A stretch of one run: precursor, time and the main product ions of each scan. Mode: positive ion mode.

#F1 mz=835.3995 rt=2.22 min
strong (>30%): 835.4001
medium (5-30%): 127.0482 155.0482 325.1364 422.1956 511.2473 512.2501 592.2709 681.3215 778.3777
weak (<5%): 268.1094 286.1221 414.1895 682.3239

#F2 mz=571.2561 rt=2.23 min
strong (>30%): 127.0485 155.0484 247.0903 571.2621
medium (5-30%): 70.0140 171.0460 250.0979 255.1248 268.1107 304.1172 312.1515 325.1377 417.1723 514.2307

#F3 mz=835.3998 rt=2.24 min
strong (>30%): 835.3995
medium (5-30%): 127.0489 155.0481 286.1219 325.1367 422.1950 511.2471 512.2505 681.3227 778.3769
weak (<5%): 268.1104 414.1903 592.2712 682.3261

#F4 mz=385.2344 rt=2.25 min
strong (>30%): 173.0618
medium (5-30%): 70.0137 72.0301 86.0494 110.0295 120.0413 127.0482 129.0642 136.0394 143.0823 174.0650 185.1366 217.0943
weak (<5%): 84.0336

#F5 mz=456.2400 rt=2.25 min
strong (>30%): 70.0141 86.0496 127.0485 129.0645 155.0483 171.0457 183.1208 197.1015 227.1155 261.1038 286.1585 456.2467
medium (5-30%): 136.0388 143.0458

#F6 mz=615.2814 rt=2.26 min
strong (>30%): 247.0899 430.1865
medium (5-30%): 127.0487 129.0648 155.0486 171.0461 189.0586 240.1118 248.0931 260.1044 286.1226 369.1666 414.2266 615.2836

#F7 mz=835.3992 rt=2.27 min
strong (>30%): 511.2470 835.4000
medium (5-30%): 127.0485 155.0483 268.1110 286.1228 325.1361 414.1890 422.1967 512.2504 592.2703 681.3224 778.3735
weak (<5%): 250.0977

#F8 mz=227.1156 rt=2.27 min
strong (>30%): 86.0131 86.0494 114.0141 136.0758 170.0377 199.1180 227.1152
medium (5-30%): 67.9972 114.0511 143.0460 153.1053 169.0302 171.0439 181.1046

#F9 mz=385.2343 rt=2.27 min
strong (>30%): 173.0618
medium (5-30%): 70.0139 72.0302 84.0338 86.0493 110.0292 120.0415 127.0486 129.0645 136.0389 156.0447 174.0649 185.1367 217.0937

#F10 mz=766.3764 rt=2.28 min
strong (>30%): 766.3786
medium (5-30%): 127.0485 155.0490 244.1074 268.1106 286.1234 325.1372 337.1752 442.2224 523.2492 580.2703 612.2980 613.3010 709.3543

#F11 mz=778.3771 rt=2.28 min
strong (>30%): 454.2232 778.3782
medium (5-30%): 127.0486 155.0486 268.1109 286.1222 325.1354 357.1642 422.1955 455.2269 592.2702 624.2979 721.3577 776.3744

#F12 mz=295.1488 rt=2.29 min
strong (>30%): 136.0395
medium (5-30%): 70.0139 84.0337 86.0490 91.0090 110.0299 119.0094 120.0412 129.0643 130.0486 137.0430 156.0440 247.0866
weak (<5%): 244.1452

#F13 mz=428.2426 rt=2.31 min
strong (>30%): 127.0487 155.0485 169.1028 197.1016 254.1295 272.1422
medium (5-30%): 70.0139 129.0643 157.0644 170.1060 175.0784 226.1314 325.2096 329.1688

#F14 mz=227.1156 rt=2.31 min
strong (>30%): 86.0129 114.0142 136.0755 170.0377 199.1175 227.1156
medium (5-30%): 67.9980 86.0492 114.0507 125.0326 143.0462 153.1053 154.0894 181.1037

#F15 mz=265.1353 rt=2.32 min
strong (>30%): 72.0303 120.0412
medium (5-30%): 70.0137 84.0335 86.0498 103.0116 110.0296 116.0298 121.0452 129.0638 146.0618 157.0440 166.0544 192.0767

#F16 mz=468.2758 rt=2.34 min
strong (>30%): 127.0485 129.0645 147.0783 155.0486 181.0681 209.0669 468.2762
medium (5-30%): 70.0139 84.0336 86.0496 130.0490 182.0713 244.1085 260.1771

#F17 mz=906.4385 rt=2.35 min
strong (>30%): 511.2475 778.3773 906.4390
medium (5-30%): 396.1779 493.2367 512.2498 568.2717 663.3102 681.3228 779.3798 780.3846 835.4005
weak (<5%): 226.0950 682.3258

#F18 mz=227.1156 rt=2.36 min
strong (>30%): 86.0131 114.0142 114.0506 136.0757 170.0378 227.1157
medium (5-30%): 67.9976 71.9936 86.0498 125.0320 143.0461 153.1053 154.0899 199.1176

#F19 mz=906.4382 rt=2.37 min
strong (>30%): 511.2473 778.3771 906.4385
medium (5-30%): 268.1103 396.1787 414.1894 493.2362 512.2498 568.2704 663.3110 681.3222 779.3796 780.3814 835.4001

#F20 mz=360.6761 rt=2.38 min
strong (>30%): 86.0491 110.0296 116.0304 120.0408 129.0644 156.0450
medium (5-30%): 70.0137 83.9970 84.0332 127.0483 136.0392 155.0479 183.0833 201.0970

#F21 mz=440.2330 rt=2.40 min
strong (>30%): 127.0487 155.0486 212.0782
medium (5-30%): 70.0139 86.0497 120.0412 129.0642 143.0462 169.1030 171.0457 173.0623 183.1206 244.1087 327.1530

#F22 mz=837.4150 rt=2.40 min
strong (>30%): 837.4161
medium (5-30%): 127.0485 155.0483 286.1230 521.2696 527.2424 552.2757 584.2667 612.3015 683.3364 709.3538 710.3583
weak (<5%): 268.1104 442.2239

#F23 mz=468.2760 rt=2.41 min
strong (>30%): 86.0496 127.0489 129.0642 155.0487 227.1156 229.1320 244.1087 245.1645 468.2765
medium (5-30%): 70.0136 147.0786 181.0683 189.0591 209.0674

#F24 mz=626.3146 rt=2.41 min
strong (>30%): 171.0461 286.1230 456.2032 623.0334
medium (5-30%): 127.0488 129.0649 155.0484 189.0593 227.1162 244.1089 268.1106 287.1258 343.1486 457.2060

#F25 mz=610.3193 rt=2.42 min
strong (>30%): 127.0487 155.0488 286.1587 456.2397 610.3207
medium (5-30%): 171.0461 183.1205 227.1158 268.1105 286.1227 325.1365 353.2067 535.2849 553.2963

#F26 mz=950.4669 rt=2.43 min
strong (>30%): 794.3725 950.4658
medium (5-30%): 521.2687 527.2435 528.2476 697.3174 795.3774 796.3773 851.3971
weak (<5%): 268.1106 584.2667 610.3153 691.3455 698.3204

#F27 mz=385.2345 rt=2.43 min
strong (>30%): 70.0139 169.1029 173.0620 183.1204 211.1194 286.1594
medium (5-30%): 86.0494 116.0304 129.0643 185.1363 189.0957 197.1020 301.0914 343.1057

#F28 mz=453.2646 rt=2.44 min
strong (>30%): 227.1160
medium (5-30%): 153.1056 181.1046 228.1194
weak (<5%): 70.0137 86.0132 86.0495 120.0417 127.0485 129.0650 155.0487 199.1178 209.1028 229.1225

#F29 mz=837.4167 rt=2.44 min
strong (>30%): 610.3199 611.3229 837.4162
medium (5-30%): 127.0483 155.0483 189.0589 227.1170 286.1237 385.2347 456.2399 527.2406 552.2742 584.2666 612.3204

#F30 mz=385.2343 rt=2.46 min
strong (>30%): 70.0138 86.0498 116.0304 169.1028 173.0620 183.1206 211.1190 286.1594
medium (5-30%): 110.0299 127.0487 129.0644 185.1366 189.0954 197.1019

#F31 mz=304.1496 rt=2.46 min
strong (>30%): 146.0255 188.0426
medium (5-30%): 72.0303 84.0336 86.0496 120.0415 127.0486 129.0646 132.0440 144.0457 159.0592 189.0464 205.0718 227.1162

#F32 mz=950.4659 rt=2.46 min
strong (>30%): 527.2435 794.3734 950.4662
medium (5-30%): 430.1869 521.2696 528.2472 610.3189 697.3190 795.3753 796.3763 851.3987 948.4767
weak (<5%): 511.2485 698.3199

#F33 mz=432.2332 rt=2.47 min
strong (>30%): 127.0484 155.0487
medium (5-30%): 70.0139 86.0493 110.0295 120.0413 129.0648 156.0503 175.0896 183.1205 187.0799 250.1342 255.1261 425.2068

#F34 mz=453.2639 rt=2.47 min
strong (>30%): 181.0684 227.1160
medium (5-30%): 70.0141 86.0495 110.0299 120.0413 127.0483 129.0646 136.0390 155.0484 181.1047 187.0798 228.1186 229.0782

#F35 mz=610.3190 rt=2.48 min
strong (>30%): 127.0486 155.0484 286.1592 456.2396 553.2963 610.3210
medium (5-30%): 70.0140 171.0460 183.1205 211.1186 268.1105 325.1365 353.2067 535.2850

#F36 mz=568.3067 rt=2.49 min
strong (>30%): 127.0487 155.0485 230.0911 244.1084 301.1351 568.3087
medium (5-30%): 70.0141 169.0662 215.1144 226.0956 243.1131 250.1346 268.1467 325.1737

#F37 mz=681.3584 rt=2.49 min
strong (>30%): 511.2476 681.3600
medium (5-30%): 70.0140 127.0488 155.0486 244.1082 268.1106 286.1230 341.1696 414.1912 415.1933 512.2512 553.2938 568.2725

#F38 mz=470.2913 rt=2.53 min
strong (>30%): 147.0419 183.1204 211.1192 260.1406 357.2016
medium (5-30%): 70.0140 86.0495 129.0645 130.0124 155.0482 184.1232 212.1225 358.2042 470.2921

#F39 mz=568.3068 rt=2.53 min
strong (>30%): 127.0484 129.0642 155.0484 183.1203 215.1140 230.0909 244.1083 301.1351 568.3085
medium (5-30%): 70.0141 187.0793 212.0777 226.0953 297.1752

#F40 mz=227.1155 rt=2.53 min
strong (>30%): 125.0328 181.0682 183.0629
medium (5-30%): 70.0140 153.0688 182.0709
weak (<5%): 84.0331 86.0501 110.0294 136.0641 137.0710 149.0717 163.0923 184.0661

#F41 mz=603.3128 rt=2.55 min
strong (>30%): 244.1078
medium (5-30%): 70.0139 136.0391 147.0419 169.1025 197.1016 227.0798 233.1059 245.1100 261.1038 360.1798 407.1826 504.2418 603.3129

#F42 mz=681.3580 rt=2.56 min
strong (>30%): 244.1077 341.1692 553.2960 679.3790
medium (5-30%): 155.0485 183.1199 226.0952 268.1103 286.1227 342.1723 436.2469 456.2372 554.2983 681.3630

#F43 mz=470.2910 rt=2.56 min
strong (>30%): 147.0420 183.1203 211.1192 357.2017
medium (5-30%): 70.0137 86.0492 120.0411 129.0645 130.0119 136.0391 147.0783 244.1084 260.1407 470.2919

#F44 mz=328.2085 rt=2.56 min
strong (>30%): 70.0137 136.0393 229.1318
medium (5-30%): 72.0299 86.0496 91.0086 110.0302 119.0096 120.0416 129.0642 169.1027 183.1203 230.1346
weak (<5%): 215.1148

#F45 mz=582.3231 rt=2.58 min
strong (>30%): 127.0484 155.0483 254.1297 272.1419 329.1683 582.3234
medium (5-30%): 156.0515 169.1027 197.1018 226.1319 236.1170 311.1562 479.2923 507.2888

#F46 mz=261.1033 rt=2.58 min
strong (>30%): 120.0412
medium (5-30%): 86.0131 103.0110 121.0446 160.0800 170.0375 170.0655 187.0944 215.0936
weak (<5%): 67.9972 91.0090 114.0143 158.0634 261.1041

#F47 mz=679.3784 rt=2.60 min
strong (>30%): 244.1077 341.1688 679.3789
medium (5-30%): 155.0485 183.1204 211.1193 226.0953 245.1106 321.1771 339.1892 342.1721 436.2462
weak (<5%): 101.0274 147.0419

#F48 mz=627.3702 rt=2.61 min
strong (>30%): 197.1015 217.0937 244.1077 312.1765 318.1510 411.2514 627.3708
medium (5-30%): 147.0417 169.1026 183.1205 211.1189 294.1641 310.1970 412.2546

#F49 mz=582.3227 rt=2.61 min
strong (>30%): 127.0482 155.0483 254.1295 272.1417 329.1682 582.3229
medium (5-30%): 156.0507 169.1026 197.1013 226.0947 226.1314 236.1176 311.1557 507.2884

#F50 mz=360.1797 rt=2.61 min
strong (>30%): 70.0137 263.1196
medium (5-30%): 86.0491 98.0158 116.0304 120.0414 126.0163 129.0646 143.0826 217.1092 264.1231 360.1804
weak (<5%): 166.0555 247.0909

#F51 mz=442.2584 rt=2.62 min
strong (>30%): 70.0139 127.0483 155.0486 169.1028 197.1014 272.1414
medium (5-30%): 86.0494 129.0643 175.0784 183.1208 226.1312 254.1296 268.1479 329.1682

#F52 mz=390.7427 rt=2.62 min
strong (>30%): 86.0495 169.1028 185.1364 226.0951 372.2136
medium (5-30%): 70.0138 129.0644 136.0393 198.0973 257.1409 258.1247 275.1527 279.1162 373.2160

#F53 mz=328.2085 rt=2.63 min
strong (>30%): 70.0138 229.1315
medium (5-30%): 72.0299 84.0330 86.0496 110.0297 120.0417 129.0635 136.0393 169.1023 183.1196 215.1149 230.1364
weak (<5%): 130.0488

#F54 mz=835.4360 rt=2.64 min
strong (>30%): 511.2473 835.4362
medium (5-30%): 127.0485 155.0483 244.1074 414.1896 422.2313 512.2497 553.2955 568.2706 569.2731 592.3083
weak (<5%): 268.1099 394.2349

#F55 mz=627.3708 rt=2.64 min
strong (>30%): 169.1028 183.1202 197.1016 211.1190 217.0940 244.1079 312.1769 318.1512 411.2521 627.3708
medium (5-30%): 155.0487 294.1643 310.1972 528.2995

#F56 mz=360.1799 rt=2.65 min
strong (>30%): 70.0138 263.1198
medium (5-30%): 86.0496 98.0158 116.0305 120.0414 129.0643 143.0831 217.1090 247.0908 264.1230 360.1810
weak (<5%): 84.0337 126.0163

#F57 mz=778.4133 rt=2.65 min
strong (>30%): 454.2231 511.2472 778.4136
medium (5-30%): 127.0484 155.0484 187.0794 244.1073 341.1688 357.1646 394.2355 422.2324 455.2267 512.2491 592.3069

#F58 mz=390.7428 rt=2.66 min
strong (>30%): 70.0139 86.0493 120.0412 129.0646 136.0393 169.1025 185.1365 226.0950 258.1256 372.2135
medium (5-30%): 198.0966 257.1415 279.1171 373.2161

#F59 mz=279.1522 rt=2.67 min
strong (>30%): 70.0138 86.0495 120.0412
medium (5-30%): 83.9968 103.0111 107.0070 121.0445 130.0123 136.0388 147.0416 166.0545 169.1026 183.1207 211.1193

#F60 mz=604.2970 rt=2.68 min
strong (>30%): 136.0394 169.1028 197.1013 227.0797 233.1059 261.1037 326.1566 360.1806 441.2289 489.2301 604.2980
medium (5-30%): 70.0142 155.0483 244.1078

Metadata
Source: Paenibacillus peoriae
Mass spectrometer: impact HD
Study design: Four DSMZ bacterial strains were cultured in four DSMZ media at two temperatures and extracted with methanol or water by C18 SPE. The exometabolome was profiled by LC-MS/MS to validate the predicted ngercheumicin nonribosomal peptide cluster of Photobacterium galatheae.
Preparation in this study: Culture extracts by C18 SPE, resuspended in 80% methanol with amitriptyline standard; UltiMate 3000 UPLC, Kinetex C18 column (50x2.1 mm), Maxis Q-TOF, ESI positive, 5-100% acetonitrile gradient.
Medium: DSMZ medium 1
Strain: DSM 8320
Extract: methanol
Setting: growth temperature 30 C
Dataset: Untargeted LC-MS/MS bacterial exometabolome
